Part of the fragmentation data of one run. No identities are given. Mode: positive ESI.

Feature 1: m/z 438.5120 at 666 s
149.103 (74), 173.167 (62), 218.200 (69), 232.249 (61), 243.045 (57), 263.262 (76), 271.301 (63), 301.122 (100), 368.975 (66), 371.356 (78), 372.440 (62), 406.919 (61), 434.502 (76), 436.526 (64)

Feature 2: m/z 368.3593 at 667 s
175.185 (57), 184.985 (61), 185.978 (53), 231.174 (55), 252.999 (49), 281.725 (47), 283.321 (100), 295.266 (68), 301.315 (34), 313.076 (55), 321.333 (53), 361.427 (50), 366.348 (55), 366.375 (72)

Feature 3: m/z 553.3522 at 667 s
122.160 (5), 137.176 (5), 195.239 (4), 215.199 (4), 441.442 (13), 442.450 (5), 493.786 (5), 497.402 (5), 497.533 (100), 498.540 (22), 499.545 (11), 515.566 (5), 550.910 (9), 551.638 (43)

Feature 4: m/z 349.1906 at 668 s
284.969 (48), 310.205 (50), 330.379 (44), 347.315 (100), 347.430 (43)

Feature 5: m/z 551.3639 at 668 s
122.163 (38), 215.197 (38), 285.255 (41), 331.313 (38), 481.513 (100), 482.518 (41), 497.536 (97), 498.527 (55), 520.116 (41), 548.853 (51), 549.615 (56), 549.634 (52), 549.643 (72), 549.695 (83)

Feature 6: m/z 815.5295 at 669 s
108.023 (41), 159.045 (41), 227.066 (100), 239.077 (43), 267.117 (37), 295.089 (45), 301.325 (37), 354.111 (53), 363.108 (61), 393.136 (52), 407.157 (41), 407.189 (60), 448.137 (49), 740.196 (38)

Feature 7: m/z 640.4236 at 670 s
122.160 (44), 134.046 (42), 227.073 (47), 244.282 (44), 371.350 (100), 402.146 (44), 569.604 (81), 570.612 (67), 592.621 (46), 636.879 (44), 638.342 (52), 638.537 (95), 638.619 (45), 638.809 (75)

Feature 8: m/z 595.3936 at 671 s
157.026 (47), 185.982 (46), 217.064 (47), 217.218 (42), 227.068 (91), 331.356 (46), 363.116 (47), 391.129 (44), 525.566 (91), 526.562 (55), 553.740 (100), 554.741 (51), 555.736 (53), 593.727 (49)

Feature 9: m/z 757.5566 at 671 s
159.047 (29), 198.098 (27), 217.032 (27), 217.243 (24), 227.067 (65), 253.004 (29), 258.293 (28), 348.968 (26), 371.442 (24), 431.139 (27), 470.159 (25), 742.260 (25), 755.840 (100), 757.557 (26)

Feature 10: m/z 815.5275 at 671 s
159.047 (46), 205.188 (54), 227.065 (90), 228.076 (47), 363.167 (53), 387.457 (55), 431.133 (79), 441.515 (54), 516.168 (47), 525.103 (71), 746.797 (51), 747.272 (52), 812.963 (75), 813.917 (100)

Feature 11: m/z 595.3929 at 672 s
125.145 (36), 159.009 (39), 227.008 (100), 320.945 (73), 363.029 (40), 388.954 (38), 456.941 (38), 525.421 (73), 526.428 (36), 553.589 (80), 554.608 (41), 556.600 (36), 585.104 (38), 593.793 (77)

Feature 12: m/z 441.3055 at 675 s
158.962 (9), 201.200 (9), 236.989 (7), 275.116 (7), 284.954 (8), 301.174 (8), 372.818 (7), 438.243 (29), 438.457 (14), 438.504 (100), 439.220 (11), 439.251 (7), 439.507 (74), 441.299 (84)

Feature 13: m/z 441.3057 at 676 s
83.077 (6), 231.080 (9), 239.161 (7), 295.198 (6), 341.189 (7), 353.238 (6), 438.240 (14), 438.292 (6), 438.503 (100), 438.795 (7), 439.187 (11), 439.243 (12), 439.284 (9), 439.507 (65)

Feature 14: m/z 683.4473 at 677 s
90.976 (29), 124.075 (29), 158.961 (32), 226.948 (100), 236.154 (27), 276.939 (30), 288.273 (30), 291.228 (35), 304.979 (27), 381.115 (30), 558.238 (27), 566.872 (32), 681.379 (37), 681.447 (45)

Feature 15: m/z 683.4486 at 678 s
158.965 (75), 226.948 (89), 265.963 (100), 301.181 (55), 305.159 (61), 360.274 (60), 464.292 (65), 474.374 (56), 482.810 (56), 489.410 (60), 551.351 (60), 613.324 (76), 679.405 (67), 681.408 (71)

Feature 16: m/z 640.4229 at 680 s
103.052 (66), 138.958 (85), 158.970 (83), 200.960 (92), 218.080 (85), 226.952 (100), 271.150 (68), 401.945 (80), 426.248 (77), 570.331 (93), 571.275 (69), 637.357 (80), 637.396 (83), 638.615 (68)

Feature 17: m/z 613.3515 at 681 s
115.078 (8), 204.076 (7), 226.948 (12), 269.001 (9), 341.208 (10), 609.391 (8), 609.667 (14), 610.184 (10), 610.328 (11), 610.467 (24), 611.346 (11), 611.418 (11), 611.465 (14), 613.344 (100)

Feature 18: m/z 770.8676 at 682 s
129.988 (7), 172.121 (9), 189.126 (7), 226.951 (100), 265.964 (10), 362.927 (35), 364.077 (7), 430.912 (31), 431.913 (10), 498.901 (21), 566.886 (20), 569.014 (7), 634.871 (16), 702.869 (8)

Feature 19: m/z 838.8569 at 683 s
197.977 (10), 226.951 (100), 227.950 (10), 265.962 (15), 331.987 (10), 362.926 (14), 430.912 (28), 449.171 (11), 537.909 (17), 556.829 (11), 566.891 (19), 634.880 (17), 702.860 (37), 772.473 (12)

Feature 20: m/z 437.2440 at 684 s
111.117 (72), 167.033 (52), 180.102 (54), 186.178 (47), 214.254 (49), 270.303 (46), 305.024 (44), 321.867 (68), 338.868 (54), 388.852 (55), 389.150 (54), 434.996 (60), 435.213 (79), 435.272 (100)

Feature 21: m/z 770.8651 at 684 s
133.108 (8), 158.964 (17), 175.959 (7), 226.949 (100), 233.156 (7), 250.882 (8), 362.926 (24), 418.929 (8), 430.908 (18), 498.529 (7), 498.895 (15), 566.882 (25), 634.871 (15), 646.394 (7)

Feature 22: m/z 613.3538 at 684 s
184.895 (55), 226.951 (83), 255.992 (60), 269.247 (55), 308.211 (53), 309.326 (60), 360.250 (54), 443.447 (61), 546.164 (54), 549.243 (60), 610.402 (55), 610.648 (92), 611.328 (64), 611.361 (100)

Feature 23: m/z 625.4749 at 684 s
243.948 (40), 253.093 (39), 301.200 (46), 311.286 (45), 340.948 (40), 379.191 (43), 420.169 (41), 420.882 (61), 607.646 (40), 622.437 (85), 622.516 (40), 622.677 (48), 623.308 (53), 623.372 (100)

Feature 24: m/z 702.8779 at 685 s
158.964 (34), 226.951 (100), 226.986 (10), 294.937 (19), 362.923 (30), 430.911 (64), 432.918 (10), 496.919 (9), 498.898 (26), 566.891 (11), 634.865 (12), 699.398 (11), 699.439 (10), 700.569 (10)

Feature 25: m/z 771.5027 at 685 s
129.986 (16), 226.950 (100), 270.334 (10), 362.922 (20), 401.941 (11), 430.912 (18), 442.301 (10), 490.414 (11), 498.903 (23), 566.884 (26), 605.875 (12), 634.871 (13), 767.525 (10), 769.449 (12)

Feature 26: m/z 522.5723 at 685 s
97.105 (11), 184.887 (16), 268.306 (10), 270.277 (14), 294.316 (10), 320.860 (21), 441.297 (13), 455.309 (13), 456.836 (15), 464.509 (13), 485.784 (10), 520.536 (12), 520.586 (19), 522.565 (100)

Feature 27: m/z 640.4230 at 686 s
143.032 (38), 175.150 (37), 226.948 (100), 231.070 (39), 257.096 (38), 311.287 (44), 312.303 (42), 401.934 (41), 467.294 (40), 539.341 (46), 553.301 (39), 569.311 (54), 569.364 (69), 638.673 (57)

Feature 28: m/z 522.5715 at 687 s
158.960 (15), 198.130 (16), 254.281 (21), 270.318 (21), 320.863 (20), 337.155 (15), 388.852 (26), 456.317 (17), 464.531 (17), 519.573 (23), 520.024 (16), 520.335 (29), 520.594 (22), 522.570 (100)

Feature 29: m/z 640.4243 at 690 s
122.099 (71), 158.964 (45), 219.121 (50), 299.245 (43), 362.926 (61), 377.195 (43), 459.261 (45), 505.446 (44), 569.308 (100), 605.907 (48), 637.249 (49), 637.351 (63), 637.398 (62), 638.198 (56)

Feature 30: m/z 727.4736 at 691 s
107.962 (42), 189.082 (40), 226.947 (73), 252.879 (40), 265.963 (57), 294.964 (44), 320.862 (49), 362.920 (66), 456.914 (42), 524.829 (59), 666.600 (44), 685.430 (100), 686.442 (52), 706.452 (44)

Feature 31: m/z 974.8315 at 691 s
156.988 (10), 226.951 (100), 294.941 (19), 296.039 (10), 362.925 (28), 380.865 (10), 430.910 (25), 498.894 (20), 567.899 (11), 606.897 (10), 702.871 (23), 770.852 (15), 835.791 (10), 838.848 (13)

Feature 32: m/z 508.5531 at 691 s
201.117 (23), 217.096 (21), 243.125 (20), 256.267 (100), 282.316 (60), 315.172 (21), 369.952 (21), 389.214 (28), 394.996 (21), 438.235 (29), 466.498 (35), 469.329 (32), 505.384 (23), 506.525 (21)

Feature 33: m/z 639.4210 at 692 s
122.096 (64), 129.981 (41), 158.966 (30), 226.949 (49), 265.960 (36), 280.296 (32), 333.941 (44), 401.939 (64), 430.916 (53), 569.313 (100), 636.860 (30), 637.387 (29), 637.427 (55), 637.545 (31)

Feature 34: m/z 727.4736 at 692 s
165.018 (43), 200.962 (41), 226.953 (100), 266.970 (38), 278.925 (39), 281.167 (47), 305.040 (41), 375.219 (44), 388.848 (50), 511.555 (39), 524.828 (65), 657.357 (69), 663.613 (38), 685.452 (89)

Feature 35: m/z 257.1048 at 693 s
120.984 (53), 148.981 (53), 186.888 (46), 213.010 (65), 220.107 (49), 225.131 (46), 229.976 (53), 239.148 (56), 240.152 (54), 240.270 (45), 255.153 (82), 255.191 (100)

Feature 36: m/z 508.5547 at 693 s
115.837 (42), 129.985 (31), 226.264 (40), 230.112 (32), 256.265 (96), 270.985 (33), 284.288 (66), 315.180 (31), 437.231 (100), 441.296 (89), 469.326 (53), 492.556 (42), 505.310 (39), 506.271 (35)

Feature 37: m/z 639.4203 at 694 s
122.125 (40), 136.110 (37), 136.133 (40), 165.092 (34), 226.951 (100), 282.329 (50), 338.341 (34), 362.927 (52), 363.934 (53), 439.884 (35), 569.310 (68), 570.317 (42), 571.314 (44), 637.389 (49)

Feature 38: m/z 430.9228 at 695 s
155.183 (6), 158.963 (20), 162.053 (7), 177.116 (6), 184.891 (6), 195.123 (6), 226.951 (100), 227.952 (11), 293.194 (5), 320.874 (10), 362.926 (5), 429.203 (8), 429.268 (11), 429.321 (12)

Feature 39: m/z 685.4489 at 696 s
130.156 (9), 226.950 (11), 227.127 (8), 227.953 (7), 271.078 (7), 301.164 (7), 608.935 (8), 616.344 (12), 634.872 (8), 665.461 (9), 670.399 (10), 683.276 (7), 683.437 (100), 683.527 (10)

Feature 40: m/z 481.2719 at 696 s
164.959 (33), 244.939 (36), 254.282 (45), 255.290 (30), 265.963 (37), 282.306 (33), 286.313 (30), 438.355 (30), 439.163 (32), 441.290 (100), 443.285 (31), 464.528 (43), 478.544 (31), 479.235 (41)

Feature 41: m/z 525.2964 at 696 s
184.886 (21), 320.866 (20), 455.318 (21), 464.518 (18), 465.522 (26), 522.257 (15), 522.352 (16), 522.566 (73), 522.598 (100), 523.209 (23), 523.277 (13), 523.334 (21), 523.561 (65), 523.603 (55)

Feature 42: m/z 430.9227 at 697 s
90.978 (7), 135.091 (8), 158.965 (24), 160.976 (7), 173.076 (7), 215.011 (8), 226.953 (100), 227.026 (7), 228.080 (6), 228.959 (7), 236.981 (7), 428.236 (6), 429.173 (10), 429.319 (24)

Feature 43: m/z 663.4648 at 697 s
158.965 (24), 226.951 (21), 252.873 (17), 362.925 (31), 383.139 (20), 439.205 (48), 440.209 (20), 456.834 (13), 495.265 (100), 496.267 (31), 551.329 (30), 552.324 (20), 607.392 (37), 608.390 (16)

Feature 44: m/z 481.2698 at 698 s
121.061 (26), 242.286 (34), 296.143 (25), 303.160 (35), 315.158 (24), 325.299 (25), 392.170 (37), 439.348 (24), 441.160 (26), 441.299 (100), 442.289 (47), 461.497 (28), 464.511 (29), 465.542 (27)

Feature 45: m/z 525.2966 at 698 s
146.921 (8), 184.888 (11), 212.248 (9), 226.954 (8), 320.857 (10), 370.233 (9), 455.324 (8), 479.071 (8), 485.286 (9), 522.562 (39), 522.601 (25), 523.303 (13), 523.589 (18), 525.289 (100)

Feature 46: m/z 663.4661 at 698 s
158.963 (13), 184.888 (9), 216.921 (9), 226.951 (10), 362.924 (10), 383.141 (26), 439.203 (53), 440.207 (12), 495.264 (100), 496.263 (35), 497.271 (12), 551.328 (19), 552.333 (17), 607.389 (26)

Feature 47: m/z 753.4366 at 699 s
94.066 (32), 133.085 (9), 226.952 (19), 295.191 (8), 362.933 (8), 419.252 (13), 485.381 (9), 683.437 (11), 685.435 (100), 686.436 (48), 687.439 (19), 711.380 (13), 751.488 (14), 751.599 (11)

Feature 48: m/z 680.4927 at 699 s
383.139 (9), 439.202 (30), 440.208 (10), 495.266 (78), 496.269 (50), 497.271 (8), 551.326 (44), 552.326 (25), 607.395 (29), 608.396 (7), 663.454 (100), 664.455 (54), 665.466 (12), 678.473 (10)

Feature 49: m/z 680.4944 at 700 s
226.947 (10), 383.140 (7), 439.203 (37), 440.208 (17), 495.265 (99), 496.270 (31), 551.330 (46), 552.327 (19), 607.391 (19), 608.391 (8), 613.333 (6), 663.452 (100), 664.454 (50), 665.461 (19)

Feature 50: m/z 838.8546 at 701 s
158.963 (11), 173.079 (100), 174.081 (7), 176.143 (12), 182.192 (8), 226.952 (62), 362.929 (8), 430.917 (25), 441.271 (6), 498.907 (12), 566.888 (29), 634.872 (20), 702.864 (22), 771.478 (10)

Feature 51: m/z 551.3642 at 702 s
228.230 (14), 246.117 (14), 265.966 (14), 344.997 (14), 401.279 (14), 447.486 (15), 481.255 (26), 482.267 (20), 483.283 (14), 508.176 (16), 508.547 (100), 509.546 (20), 518.348 (16), 549.348 (23)

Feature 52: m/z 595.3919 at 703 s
158.961 (100), 253.058 (49), 362.927 (92), 430.911 (59), 502.886 (49), 525.287 (85), 526.278 (62), 529.206 (53), 543.226 (49), 571.872 (47), 591.920 (54), 593.307 (88), 593.446 (48), 593.528 (48)

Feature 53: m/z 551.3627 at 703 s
155.061 (19), 199.105 (20), 223.153 (19), 226.959 (21), 239.108 (22), 256.274 (20), 340.964 (19), 345.133 (22), 441.318 (19), 465.244 (22), 481.262 (34), 503.319 (19), 508.543 (100), 509.545 (36)

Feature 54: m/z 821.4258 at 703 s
162.128 (21), 164.146 (10), 226.954 (28), 247.186 (8), 294.938 (9), 378.910 (8), 430.914 (10), 485.288 (10), 685.353 (8), 685.432 (100), 686.437 (45), 687.433 (18), 770.850 (13), 817.447 (8)

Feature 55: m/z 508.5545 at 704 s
133.987 (19), 200.957 (20), 242.282 (32), 256.262 (100), 270.324 (29), 284.293 (77), 312.317 (25), 326.344 (19), 340.359 (24), 437.237 (39), 441.297 (23), 442.301 (26), 506.496 (20), 506.536 (23)

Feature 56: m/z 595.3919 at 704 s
184.886 (46), 226.949 (56), 245.097 (40), 268.292 (34), 282.321 (48), 294.943 (42), 320.873 (39), 435.201 (37), 492.554 (100), 509.273 (39), 525.285 (73), 526.293 (36), 592.643 (47), 593.368 (73)

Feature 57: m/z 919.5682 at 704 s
226.951 (22), 253.169 (6), 257.100 (100), 257.136 (7), 258.104 (8), 259.077 (5), 259.107 (7), 261.131 (13), 265.970 (6), 362.928 (7), 503.256 (6), 677.282 (5), 685.429 (9), 917.559 (11)

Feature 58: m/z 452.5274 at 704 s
182.858 (70), 242.282 (81), 255.242 (85), 318.907 (65), 337.306 (72), 351.152 (81), 371.159 (70), 382.315 (72), 385.175 (48), 397.182 (80), 411.247 (93), 419.240 (65), 449.782 (100), 450.202 (54)

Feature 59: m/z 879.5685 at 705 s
200.951 (7), 216.756 (6), 217.105 (100), 218.107 (10), 226.951 (13), 265.967 (17), 362.931 (8), 430.924 (9), 531.846 (6), 566.903 (6), 702.865 (8), 741.888 (9), 816.514 (7), 876.556 (6)

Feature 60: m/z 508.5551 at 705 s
130.121 (14), 197.977 (14), 256.263 (100), 257.263 (32), 258.278 (15), 284.293 (58), 285.303 (27), 326.347 (16), 340.365 (23), 348.933 (15), 437.231 (29), 469.330 (19), 505.871 (14), 506.469 (14)

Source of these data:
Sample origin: Cyanobacteria
Instrument: maXis
Preparation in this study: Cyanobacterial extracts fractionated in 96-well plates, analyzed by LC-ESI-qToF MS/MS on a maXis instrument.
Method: LC-ESI-qToF MS/MS, maXis
Data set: Cyanobacteria
Accession: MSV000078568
